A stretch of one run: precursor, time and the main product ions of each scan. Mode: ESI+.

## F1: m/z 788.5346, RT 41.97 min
MZ:184.0491, ab:69
MZ:185.0116, ab:11
MZ:247.1987, ab:7
MZ:369.4082, ab:8
MZ:404.4539, ab:5
MZ:409.3527, ab:7
MZ:435.2948, ab:4
MZ:445.2561, ab:5
MZ:447.4052, ab:5
MZ:449.5228, ab:5
MZ:459.3349, ab:4
MZ:461.6952, ab:5
MZ:466.3759, ab:3
MZ:481.3898, ab:11
MZ:490.4260, ab:4
MZ:504.6791, ab:4
MZ:507.7530, ab:3
MZ:603.6735, ab:83
MZ:605.9386, ab:5
MZ:610.3402, ab:4
MZ:619.6761, ab:5
MZ:634.5437, ab:6
MZ:647.6552, ab:13
MZ:648.6178, ab:5
MZ:652.4383, ab:8
MZ:662.6516, ab:5
MZ:664.6512, ab:3
MZ:729.5731, ab:19
MZ:744.5253, ab:10
MZ:745.6394, ab:5
MZ:752.6455, ab:6
MZ:770.6826, ab:100

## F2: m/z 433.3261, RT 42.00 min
MZ:98.9830, ab:100
MZ:149.0214, ab:27
MZ:208.9505, ab:14
MZ:210.9472, ab:17

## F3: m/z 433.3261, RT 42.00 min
MZ:85.1190, ab:10
MZ:99.1172, ab:3
MZ:127.0292, ab:20
MZ:141.0396, ab:22
MZ:208.9038, ab:4
MZ:210.8989, ab:8
MZ:275.1114, ab:29
MZ:289.2010, ab:20
MZ:293.0981, ab:20
MZ:307.1986, ab:13
MZ:318.9249, ab:11
MZ:320.8903, ab:100
MZ:322.0180, ab:3
MZ:322.9037, ab:74
MZ:324.0007, ab:3
MZ:377.1089, ab:4
MZ:415.4455, ab:5
MZ:416.3941, ab:5

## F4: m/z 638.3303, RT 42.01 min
MZ:184.0701, ab:6
MZ:337.0179, ab:5
MZ:338.0205, ab:4
MZ:393.0800, ab:9
MZ:394.0855, ab:8
MZ:525.1718, ab:13
MZ:526.1754, ab:36
MZ:581.2308, ab:12
MZ:582.2372, ab:100

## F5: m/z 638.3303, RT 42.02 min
MZ:283.2658, ab:3
MZ:526.1802, ab:4
MZ:581.2621, ab:21
MZ:582.2628, ab:100
MZ:620.2816, ab:4
MZ:621.5139, ab:13

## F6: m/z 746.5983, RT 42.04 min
MZ:184.0094, ab:100
MZ:184.9048, ab:5
MZ:364.2835, ab:9
MZ:383.2499, ab:6
MZ:390.2632, ab:3
MZ:547.3954, ab:4
MZ:605.6067, ab:17
MZ:686.6619, ab:3
MZ:710.5776, ab:4
MZ:728.5310, ab:16
MZ:729.4856, ab:4
MZ:746.5941, ab:12

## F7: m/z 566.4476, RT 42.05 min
MZ:104.1057, ab:100
MZ:124.9982, ab:9
MZ:184.0706, ab:34
MZ:566.4460, ab:10

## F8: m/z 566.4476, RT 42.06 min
MZ:184.0852, ab:19
MZ:283.3038, ab:15
MZ:284.2966, ab:11
MZ:335.2384, ab:10
MZ:365.4203, ab:8
MZ:370.9721, ab:8
MZ:372.1352, ab:58
MZ:373.1822, ab:10
MZ:390.7862, ab:14
MZ:397.4246, ab:8
MZ:416.3438, ab:7
MZ:419.0879, ab:10
MZ:425.5091, ab:11
MZ:428.4245, ab:9
MZ:448.4661, ab:9
MZ:454.0958, ab:24
MZ:455.1768, ab:8
MZ:456.3456, ab:12
MZ:472.2789, ab:12
MZ:478.3222, ab:9
MZ:481.0527, ab:11
MZ:486.9511, ab:8
MZ:505.4758, ab:22
MZ:506.3777, ab:20
MZ:507.5659, ab:37
MZ:508.4228, ab:8
MZ:510.2422, ab:67
MZ:515.0050, ab:7
MZ:523.2373, ab:14
MZ:531.2345, ab:19
MZ:536.3073, ab:9
MZ:538.2988, ab:12
MZ:547.6973, ab:31
MZ:548.4991, ab:76
MZ:549.4476, ab:100
MZ:550.4713, ab:12

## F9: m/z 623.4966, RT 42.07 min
MZ:91.0531, ab:10
MZ:93.0687, ab:11
MZ:95.0843, ab:19
MZ:105.0687, ab:12
MZ:107.0840, ab:7
MZ:109.0997, ab:9
MZ:119.0842, ab:14
MZ:121.0997, ab:12
MZ:131.0838, ab:5
MZ:133.0991, ab:10
MZ:135.1156, ab:7
MZ:145.0992, ab:6
MZ:147.1154, ab:7
MZ:149.1303, ab:7
MZ:159.1142, ab:6
MZ:184.0707, ab:100
MZ:185.0742, ab:15
MZ:203.1761, ab:7
MZ:265.2491, ab:5
MZ:271.2019, ab:7
MZ:272.2056, ab:12
MZ:273.2084, ab:7
MZ:280.1138, ab:7
MZ:335.1752, ab:5
MZ:336.1755, ab:9
MZ:337.1783, ab:9
MZ:337.2693, ab:25
MZ:339.2842, ab:21
MZ:434.1522, ab:9
MZ:435.1525, ab:9
MZ:454.1197, ab:5
MZ:455.1232, ab:6
MZ:510.1797, ab:8
MZ:511.1834, ab:23
MZ:567.2443, ab:5
MZ:623.4958, ab:90

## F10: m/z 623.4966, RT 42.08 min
MZ:157.0506, ab:3
MZ:184.1594, ab:9
MZ:185.1819, ab:3
MZ:187.0919, ab:3
MZ:199.1082, ab:3
MZ:203.0729, ab:4
MZ:211.2165, ab:3
MZ:241.2291, ab:5
MZ:269.2008, ab:5
MZ:271.2950, ab:7
MZ:272.2575, ab:7
MZ:281.1295, ab:3
MZ:319.2790, ab:10
MZ:336.2186, ab:5
MZ:337.3105, ab:100
MZ:339.3299, ab:58
MZ:361.3039, ab:4
MZ:378.2111, ab:3
MZ:434.2239, ab:7
MZ:435.2559, ab:3
MZ:449.3910, ab:3
MZ:454.2454, ab:6
MZ:455.1733, ab:4
MZ:473.3979, ab:5
MZ:510.2607, ab:11
MZ:511.1574, ab:16
MZ:531.5780, ab:6
MZ:549.4182, ab:3
MZ:558.8480, ab:3
MZ:565.4175, ab:7
MZ:566.4348, ab:16
MZ:567.3696, ab:92
MZ:569.7986, ab:3
MZ:579.4850, ab:3
MZ:605.3265, ab:12
MZ:606.3323, ab:6

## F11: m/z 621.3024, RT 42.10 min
MZ:121.0995, ab:1
MZ:147.1147, ab:3
MZ:159.0781, ab:4
MZ:184.0709, ab:1
MZ:189.1612, ab:1
MZ:193.0385, ab:3
MZ:197.1299, ab:1
MZ:213.1607, ab:4
MZ:215.1398, ab:10
MZ:223.0485, ab:12
MZ:231.0743, ab:1
MZ:239.0432, ab:1
MZ:241.0602, ab:1
MZ:241.1915, ab:2
MZ:243.1709, ab:3
MZ:244.9935, ab:2
MZ:271.2017, ab:21
MZ:279.1106, ab:17
MZ:281.1269, ab:1
MZ:295.1063, ab:2
MZ:297.1219, ab:1
MZ:321.0241, ab:1
MZ:335.1724, ab:12
MZ:377.0868, ab:4
MZ:397.0532, ab:2
MZ:433.1479, ab:26
MZ:453.1162, ab:13
MZ:509.1774, ab:28
MZ:565.2401, ab:3
MZ:621.3011, ab:100

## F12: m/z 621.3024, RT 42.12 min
MZ:241.1397, ab:8
MZ:271.2302, ab:13
MZ:279.1188, ab:6
MZ:335.1527, ab:15
MZ:377.1353, ab:4
MZ:433.1342, ab:24
MZ:453.2390, ab:3
MZ:509.2218, ab:36
MZ:565.2659, ab:100

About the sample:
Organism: Homo sapiens
Mass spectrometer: LTQ Orbitrap Velos
Preparation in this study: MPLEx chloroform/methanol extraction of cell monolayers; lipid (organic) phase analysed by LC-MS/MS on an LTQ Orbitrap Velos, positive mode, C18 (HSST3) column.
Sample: time: 24 h; method: lipidomics LC-MS/MS, positive mode, C18 column, LTQ Orbitrap Velos; material: cultured lung cells, lipid extract; treatment: pandemic H1N1 influenza virus (Cal04); extract: MPLEx chloroform/methanol, organic phase (lipids); strain: Calu-3
Study: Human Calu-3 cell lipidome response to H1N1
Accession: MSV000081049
